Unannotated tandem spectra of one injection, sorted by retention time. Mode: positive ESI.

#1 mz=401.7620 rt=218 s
++++ > 70 %: [229.156]
+++ 30–70 %: [251.149; 364.222]
++ 10–30 %: [116.067; 137.074; 166.061; 183.105; 211.138; 223.151; 269.846; 293.183; 311.207; 337.955; 362.185; 365.234; 399.190; 400.210]
+ ≤ 10 %: [245.125; 263.082; 317.945; 342.188; 347.198]

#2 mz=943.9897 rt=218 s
++++ > 70 %: [943.991]
++ 10–30 %: [817.100]
+ ≤ 10 %: [226.013; 248.927; 269.022; 291.116; 323.206; 361.190; 368.097; 379.281; 420.168; 457.377; 500.204; 512.242; 527.245; 535.289; 552.239; 554.274; 558.608; 610.348; 667.433; 731.116]

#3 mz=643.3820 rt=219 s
++++ > 70 %: [643.384]
+++ 30–70 %: [127.085; 211.146; 342.231; 343.235; 435.187]
++ 10–30 %: [116.070; 120.085; 155.074; 167.086; 183.161; 185.052; 207.114; 274.114; 285.143; 307.027; 316.133; 316.835; 371.205; 383.213; 396.259; 641.344]

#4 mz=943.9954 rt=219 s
++++ > 70 %: [944.001]
++ 10–30 %: [215.137; 261.926; 278.144; 304.177; 573.131; 690.318; 708.765; 776.880]
+ ≤ 10 %: [246.121; 326.166; 353.135; 549.281; 584.037; 592.763; 607.111; 637.274; 653.361; 663.746; 672.434; 695.012; 928.444]

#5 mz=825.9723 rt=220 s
++++ > 70 %: [825.973]
++ 10–30 %: [195.108; 197.129; 244.126; 245.903; 264.888; 294.035; 295.136; 305.151; 310.110; 313.155; 320.918; 335.116; 337.901; 344.198; 469.910; 541.905; 581.926; 629.321; 638.349; 639.355; 721.230]

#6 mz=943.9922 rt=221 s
++++ > 70 %: [943.990]
++ 10–30 %: [245.110; 354.101; 942.333]
+ ≤ 10 %: [173.124; 345.187; 365.193; 397.150; 402.246; 416.047; 427.314; 458.256; 558.987; 566.911; 613.000; 658.969; 718.442; 762.238; 790.017; 822.364; 885.412; 902.010]

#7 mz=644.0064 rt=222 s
++++ > 70 %: [644.004]
+++ 30–70 %: [185.124]
++ 10–30 %: [143.068; 155.075; 171.108; 215.137; 229.160; 255.128; 266.084; 309.153; 309.878; 310.112; 318.127; 338.198; 350.171; 392.168; 449.094; 494.744; 555.323; 605.039; 636.433; 642.315]

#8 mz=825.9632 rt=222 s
++++ > 70 %: [825.957]
++ 10–30 %: [171.952; 184.149; 230.116; 244.136; 245.891; 246.172; 247.884; 261.907; 297.923; 299.931; 307.976; 327.161; 340.164; 342.190; 353.884; 355.910; 414.917; 463.675; 599.718; 719.349; 791.359]

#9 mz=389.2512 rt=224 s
++++ > 70 %: [389.247]
+ ≤ 10 %: [118.086; 283.130; 320.089; 349.172]

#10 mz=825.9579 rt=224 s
++++ > 70 %: [825.960]
++ 10–30 %: [187.118; 243.120; 263.900; 266.185; 269.113; 344.165; 350.216; 391.225; 413.214; 469.914; 506.197; 618.315; 653.362; 693.809; 693.927; 707.384; 719.184; 770.752; 791.339; 807.857; 813.274]

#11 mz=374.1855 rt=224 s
++++ > 70 %: [116.071]
++ 10–30 %: [86.092; 137.079; 147.066; 233.136; 261.121; 372.189]
+ ≤ 10 %: [195.139; 229.149; 231.109; 317.131]

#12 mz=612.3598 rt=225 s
++++ > 70 %: [171.147; 298.210; 344.176]
+++ 30–70 %: [199.145; 342.193; 345.182; 472.295]
++ 10–30 %: [118.081; 174.059; 177.098; 201.141; 213.136; 217.127; 229.151; 244.100; 299.214; 303.201; 325.196; 346.190; 427.270; 527.345; 602.156]

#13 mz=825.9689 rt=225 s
++++ > 70 %: [825.968]
+++ 30–70 %: [725.417]
++ 10–30 %: [211.139; 230.124; 233.163; 297.088; 323.120; 331.165; 344.176; 439.165; 445.194; 538.310; 542.152; 550.273; 558.726; 564.050; 583.947; 584.332; 626.340; 645.318; 693.947; 725.279]

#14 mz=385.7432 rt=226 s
++++ > 70 %: [120.081; 132.100]
+++ 30–70 %: [86.095; 169.131; 171.149; 218.137; 279.169; 294.184; 298.210; 342.178]
++ 10–30 %: [87.095; 126.055; 197.123; 198.122; 199.145; 200.148; 213.124; 231.114; 314.167; 324.085; 377.230; 384.166]

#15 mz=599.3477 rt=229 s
++++ > 70 %: [473.273]
++ 10–30 %: [169.129; 197.127; 230.111; 331.159; 376.225; 474.278; 572.336]
+ ≤ 10 %: [169.058; 213.081; 217.130; 218.141; 245.123; 252.104; 279.168; 296.190; 313.144; 360.191; 379.234; 395.265; 475.278; 574.333]

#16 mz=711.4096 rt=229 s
++++ > 70 %: [344.181]
++ 10–30 %: [227.100; 345.181; 397.239; 496.310; 583.325]
+ ≤ 10 %: [102.053; 195.119; 199.100; 217.112; 247.125; 248.119; 298.172; 299.179; 342.183; 356.182; 472.238; 473.253; 496.361; 497.320; 583.279; 593.361]

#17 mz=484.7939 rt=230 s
++++ > 70 %: [132.099]
+++ 30–70 %: [197.131; 298.171; 345.709; 397.243; 473.273]
++ 10–30 %: [86.083; 86.097; 133.105; 169.130; 171.111; 172.111; 236.136; 279.184; 296.203; 297.194; 299.177; 369.246; 379.231; 398.243; 468.321; 474.296]

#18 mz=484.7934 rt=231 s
++++ > 70 %: [86.094; 132.099]
+++ 30–70 %: [279.168; 473.269]
++ 10–30 %: [162.108; 169.126; 217.133; 228.141; 229.138; 280.170; 297.187; 297.703; 298.175; 299.180; 342.184; 367.273; 376.217; 380.167; 395.262; 397.243; 398.243; 409.217]

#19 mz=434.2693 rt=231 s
++++ > 70 %: [395.265]
+++ 30–70 %: [132.100; 197.128; 296.196]
++ 10–30 %: [120.080; 169.131; 178.064; 198.134; 279.169; 280.195; 295.180; 297.199; 342.181; 342.198; 367.261; 376.219; 393.248; 396.264; 418.167]
+ ≤ 10 %: [294.177; 298.205; 308.205]

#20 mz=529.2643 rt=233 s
++++ > 70 %: [227.116; 255.115]
+++ 30–70 %: [245.108; 283.105]
++ 10–30 %: [98.092; 101.071; 229.155; 256.120; 380.157; 465.266; 493.251]
+ ≤ 10 %: [155.065; 195.113; 197.160; 202.107; 212.146; 246.112; 256.076; 284.103; 342.187; 512.244; 529.266]

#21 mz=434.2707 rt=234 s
++++ > 70 %: [132.101]
+++ 30–70 %: [395.270]
++ 10–30 %: [86.096; 120.078; 133.109; 167.115; 169.134; 197.130; 198.130; 277.036; 279.167; 280.207; 296.200; 302.132; 377.236; 391.238]
+ ≤ 10 %: [143.089; 235.166; 245.114; 275.076; 293.160; 342.186]

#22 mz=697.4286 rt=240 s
++++ > 70 %: [473.277]
+++ 30–70 %: [697.431]
++ 10–30 %: [197.163; 203.063; 245.127; 264.139; 296.200; 331.160; 342.191; 361.175; 373.074; 383.244; 428.248; 447.233; 455.262; 455.290; 456.262; 474.269; 531.174; 536.133; 585.154; 637.376]

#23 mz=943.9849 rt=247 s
++++ > 70 %: [943.991]
++ 10–30 %: [210.043; 233.134; 249.128; 278.182; 340.156; 409.267; 414.903; 429.144; 476.737; 620.336; 641.346; 746.427; 771.067; 802.527; 861.415; 876.881]
+ ≤ 10 %: [217.134; 229.131; 294.167; 487.258; 760.969]

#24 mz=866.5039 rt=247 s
++++ > 70 %: [473.272]
+++ 30–70 %: [474.273]
++ 10–30 %: [245.126]
+ ≤ 10 %: [217.129; 279.166; 308.185; 312.181; 325.192; 360.185; 376.218; 377.215; 391.225; 398.232; 409.245; 455.266; 475.285; 491.291; 535.315; 537.311; 572.344; 638.363; 639.339]

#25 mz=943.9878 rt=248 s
++++ > 70 %: [943.992]
++ 10–30 %: [217.133; 278.074; 345.185; 382.259; 425.256; 455.271; 527.195; 551.169; 617.300; 651.608; 719.291; 788.914; 827.407; 828.326]
+ ≤ 10 %: [228.133; 473.271; 545.939; 576.306; 683.392; 685.249; 736.418]

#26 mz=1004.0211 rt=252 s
++++ > 70 %: [943.984]
++ 10–30 %: [130.059; 168.128; 326.177; 378.839; 435.937; 436.188; 438.175; 456.267; 509.313; 580.790; 721.703; 796.929; 944.838; 944.980; 945.038; 955.535; 961.360; 1001.511]
+ ≤ 10 %: [434.268; 598.101; 683.349]

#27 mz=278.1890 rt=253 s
++++ > 70 %: [91.051; 155.084; 219.058; 233.130]
+++ 30–70 %: [105.061; 106.071; 191.086; 192.091; 202.075; 205.095; 217.134; 218.114; 234.136; 253.938]
++ 10–30 %: [117.065]

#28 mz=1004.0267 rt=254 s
++++ > 70 %: [943.996]
++ 10–30 %: [245.112; 922.004; 945.001; 945.029]
+ ≤ 10 %: [103.076; 376.221; 418.238; 427.167; 473.268; 475.125; 547.049; 599.229; 643.376; 835.452; 845.903; 908.117; 944.310; 968.035]

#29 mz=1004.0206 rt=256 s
++++ > 70 %: [943.991]
++ 10–30 %: [217.080; 229.159; 247.930; 256.978; 365.204; 448.719; 770.614; 944.969; 945.024; 945.411; 1001.327]
+ ≤ 10 %: [235.100; 445.108; 463.799; 500.253; 678.957; 828.650; 873.866; 942.667; 946.018; 957.183]

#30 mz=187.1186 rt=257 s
++++ > 70 %: [187.119]
++ 10–30 %: [145.104; 163.111; 169.121; 170.119; 177.018]
+ ≤ 10 %: [163.940; 169.016]

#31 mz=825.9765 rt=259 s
++++ > 70 %: [825.965]
+++ 30–70 %: [266.881]
++ 10–30 %: [175.153; 177.089; 211.163; 213.116; 245.907; 263.908; 299.934; 339.888; 485.914; 583.968; 693.928; 694.926; 772.918; 810.204; 822.044]
+ ≤ 10 %: [262.897; 367.160; 517.001; 640.711; 809.276]

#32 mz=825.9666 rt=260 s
++++ > 70 %: [825.956]
++ 10–30 %: [247.878]
+ ≤ 10 %: [118.086; 241.045; 254.916; 261.904; 262.927; 277.169; 339.891; 347.162; 350.318; 357.908; 377.159; 396.786; 442.905; 561.940; 602.943; 648.024; 677.955; 738.833; 759.997; 824.438]

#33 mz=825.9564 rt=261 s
++++ > 70 %: [825.965]
++ 10–30 %: [247.025; 247.936; 263.906; 378.892; 447.924; 465.933; 764.048; 823.024]
+ ≤ 10 %: [245.944; 321.931; 467.922; 470.899; 477.222; 561.933; 583.915; 618.809; 677.984; 694.977; 709.314; 717.086; 822.481]

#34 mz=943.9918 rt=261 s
++++ > 70 %: [943.988]
++ 10–30 %: [715.321]
+ ≤ 10 %: [308.177; 312.924; 380.185; 442.308; 587.362; 590.728; 602.269; 605.299; 613.254; 634.860; 658.960; 787.934; 839.249; 844.881; 890.316; 901.967; 911.836; 918.574; 922.029; 927.691]

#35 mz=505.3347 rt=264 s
++++ > 70 %: [505.335]
+ ≤ 10 %: [101.947; 118.001; 124.945; 176.988; 247.939; 300.829; 307.089; 315.004; 393.138; 402.182; 409.266; 426.955; 459.257; 463.031; 467.000]

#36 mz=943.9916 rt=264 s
++++ > 70 %: [943.999]
++ 10–30 %: [141.048; 377.881; 404.157; 480.973; 756.067]
+ ≤ 10 %: [154.973; 259.071; 295.154; 340.894; 383.233; 396.202; 430.214; 467.234; 471.952; 535.182; 601.122; 609.340; 619.823; 862.850; 886.902; 941.384]

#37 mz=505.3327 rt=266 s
++++ > 70 %: [505.330]
++ 10–30 %: [175.098; 215.134; 232.876; 328.235; 335.929; 353.192; 387.193; 445.230]
+ ≤ 10 %: [219.108; 246.982; 359.234; 447.936; 468.018]

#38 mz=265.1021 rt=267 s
++++ > 70 %: [265.105]
++ 10–30 %: [169.048]
+ ≤ 10 %: [249.194]

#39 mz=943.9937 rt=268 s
++++ > 70 %: [943.993]
++ 10–30 %: [240.778; 250.110; 561.310; 804.008; 832.888; 884.266; 942.438]
+ ≤ 10 %: [393.897; 623.043; 628.017; 736.211; 740.908; 844.058; 862.900; 865.175; 929.641]

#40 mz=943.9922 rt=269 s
++++ > 70 %: [943.995]
++ 10–30 %: [554.798; 696.989]
+ ≤ 10 %: [187.089; 206.076; 255.142; 308.086; 349.146; 362.934; 407.141; 490.945; 496.927; 560.127; 570.619; 598.218; 657.981; 681.036; 733.910; 783.931; 875.721; 920.993; 941.442]

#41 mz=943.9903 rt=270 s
++++ > 70 %: [943.992]
++ 10–30 %: [213.112]
+ ≤ 10 %: [279.161; 327.925; 495.303; 581.022; 592.160; 621.970; 642.920; 826.062; 883.807]

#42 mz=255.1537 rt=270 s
++++ > 70 %: [195.136]
++ 10–30 %: [97.102; 105.070; 109.104; 111.080; 139.104; 151.150; 196.143; 214.094; 237.060]
+ ≤ 10 %: [212.125]

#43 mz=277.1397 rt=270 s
++++ > 70 %: [277.138]
++ 10–30 %: [117.068; 275.274]
+ ≤ 10 %: [179.081; 218.106; 218.998; 233.126; 236.953; 237.071; 259.936]

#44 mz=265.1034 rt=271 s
++++ > 70 %: [95.083; 217.090]
+++ 30–70 %: [169.151; 203.953]

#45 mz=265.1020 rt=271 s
++++ > 70 %: [265.105]
++ 10–30 %: [97.098; 133.069]
+ ≤ 10 %: [146.011; 163.075]

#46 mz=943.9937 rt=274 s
++++ > 70 %: [943.982]
++ 10–30 %: [367.937; 623.028]
+ ≤ 10 %: [213.003; 344.172; 412.178; 485.017; 544.920; 545.097; 560.994; 690.350; 767.650; 821.276; 916.999]

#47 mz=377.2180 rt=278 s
++++ > 70 %: [377.214]
++ 10–30 %: [106.050; 241.051; 274.909; 279.172; 375.205]
+ ≤ 10 %: [142.026; 279.194; 311.211; 329.241; 374.834; 375.126]

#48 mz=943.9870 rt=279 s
++++ > 70 %: [943.997]
+ ≤ 10 %: [235.116; 249.898; 258.161; 289.150; 345.154; 406.254; 427.223; 446.845; 521.166; 535.141; 543.959; 557.179; 578.857; 624.378; 645.130; 671.980; 718.686; 750.032; 884.179; 927.461; 937.781]

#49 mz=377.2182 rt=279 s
++++ > 70 %: [377.217]
++ 10–30 %: [107.965; 166.868; 230.904; 279.104; 319.148; 319.198; 336.169; 338.202; 355.195; 356.128; 375.209]
+ ≤ 10 %: [195.123; 208.938; 260.871; 314.207]

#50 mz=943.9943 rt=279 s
++++ > 70 %: [943.999]
++ 10–30 %: [899.152]
+ ≤ 10 %: [115.040; 228.902; 381.245; 399.169; 402.978; 565.126; 585.368; 588.975; 661.331; 704.444; 715.194; 771.206; 849.023; 899.893; 902.017; 927.510; 929.089; 941.460]

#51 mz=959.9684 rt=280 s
++++ > 70 %: [959.965]
++ 10–30 %: [229.918; 325.117; 335.913; 396.208; 423.316; 489.935; 564.718; 657.978; 957.950; 958.078]
+ ≤ 10 %: [280.164; 442.112; 451.938; 562.862; 618.875; 676.910; 811.357; 812.132; 850.993; 949.332]

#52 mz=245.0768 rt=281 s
++++ > 70 %: [245.077]
++ 10–30 %: [226.251]
+ ≤ 10 %: [124.082; 205.137; 238.915]

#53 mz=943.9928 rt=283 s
++++ > 70 %: [441.366; 943.989]
+++ 30–70 %: [423.367]
++ 10–30 %: [96.091; 127.037; 129.055; 147.063; 203.178; 215.177; 219.172; 247.204; 256.213; 269.221; 310.122; 315.237; 323.089; 339.072; 442.375; 562.214; 569.411; 599.391; 635.419]

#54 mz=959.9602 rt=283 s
++++ > 70 %: [959.967]
++ 10–30 %: [83.019; 167.038; 247.113; 501.236; 514.215; 942.929; 958.002]
+ ≤ 10 %: [534.961; 613.912; 678.982; 825.940; 883.099; 958.038]

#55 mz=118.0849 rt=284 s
++++ > 70 %: [118.086]
++ 10–30 %: [118.022]
+ ≤ 10 %: [118.052]

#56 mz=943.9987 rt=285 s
++++ > 70 %: [943.995]
++ 10–30 %: [169.130; 323.106; 362.880; 423.359; 636.414; 835.399; 854.748]
+ ≤ 10 %: [352.030; 378.900; 600.396; 667.204; 707.997; 902.897; 909.098]

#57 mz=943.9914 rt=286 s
++++ > 70 %: [943.988]
++ 10–30 %: [255.911; 260.954; 281.153; 425.202; 512.935; 740.124; 925.082]
+ ≤ 10 %: [462.735; 478.082; 497.074; 554.983; 691.321; 727.277; 899.386; 917.039; 918.867; 923.770]

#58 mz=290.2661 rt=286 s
++++ > 70 %: [290.262]
++ 10–30 %: [242.240; 246.992; 272.044]
+ ≤ 10 %: [210.912; 232.830; 243.252]

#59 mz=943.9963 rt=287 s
++++ > 70 %: [943.989]
++ 10–30 %: [241.090; 339.978; 391.237; 677.002]
+ ≤ 10 %: [173.028; 327.142; 540.956; 564.890; 644.984; 651.656; 683.726; 714.022; 750.975; 810.920; 812.018; 815.925; 848.941; 871.016; 876.605; 906.308; 941.056]

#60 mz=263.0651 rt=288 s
++++ > 70 %: [263.061]
++ 10–30 %: [151.145; 203.993; 240.009]
+ ≤ 10 %: [261.133]

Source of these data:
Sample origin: Staphylococcus aureus
Instrument: maXis
Sample: material: bacterial isolate extract; clinical group: atopic dermatitis; extract: ethyl acetate/methanol 50/50, SPE Oasis HLB
Title: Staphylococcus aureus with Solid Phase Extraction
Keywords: metabolomics, LC-MS
MassIVE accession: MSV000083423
